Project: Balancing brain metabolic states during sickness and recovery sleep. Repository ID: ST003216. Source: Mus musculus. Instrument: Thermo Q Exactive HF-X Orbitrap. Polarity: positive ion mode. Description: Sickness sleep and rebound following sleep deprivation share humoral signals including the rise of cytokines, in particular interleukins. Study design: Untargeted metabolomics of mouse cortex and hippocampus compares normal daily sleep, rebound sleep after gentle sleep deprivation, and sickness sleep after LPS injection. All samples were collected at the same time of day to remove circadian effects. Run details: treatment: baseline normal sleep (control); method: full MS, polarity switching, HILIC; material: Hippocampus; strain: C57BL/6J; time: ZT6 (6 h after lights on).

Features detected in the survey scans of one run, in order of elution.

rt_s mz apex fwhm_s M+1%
978 79.9896 4.7e6 15 3
978 232.8416 3.3e6 11 -
978 370.7534 2.2e6 12 -
978 136.0618 2.0e6 32 -
978 376.7874 1.5e6 11 -
978 438.7878 1.2e6 11 -
978 254.8809 1.1e6 23 -
978 372.7515 9.2e5 11 -
978 234.8397 8.8e5 11 -
978 414.7432 8.5e5 11 -
978 508.6660 5.0e5 11 -
978 678.6547 3.1e5 10 -
979 452.6990 1.2e6 11 -
979 638.7001 9.3e5 11 12
979 140.9175 8.7e5 12 -
979 514.6996 4.7e5 11 -
979 590.6110 4.6e5 12 -
979 440.7856 4.2e5 11 -
979 278.8295 3.7e5 11 -
979 416.7414 3.3e5 14 -
980 676.6559 5.2e5 11 -
980 368.7483 4.0e5 16 -
980 592.6093 3.5e5 10 -
980 466.7064 3.4e5 15 -
980 552.6552 3.3e5 11 -
980 176.8570 3.1e5 9 -
980 583.7032 2.7e5 9 -
980 516.6974 2.6e5 10 -
980 776.6116 2.6e5 11 -
981 590.7071 4.5e5 14 -
981 252.0493 4.0e5 23 -
981 628.6629 2.9e5 10 -
982 251.0540 5.6e5 23 -
982 232.0403 4.4e5 20 -
982 690.6630 3.6e5 12 -
982 428.7507 3.1e5 17 -
982 560.6289 2.7e5 14 -
984 198.9228 5.2e5 18 -
984 504.6621 4.7e5 14 -
985 135.1015 2.8e6 12 -
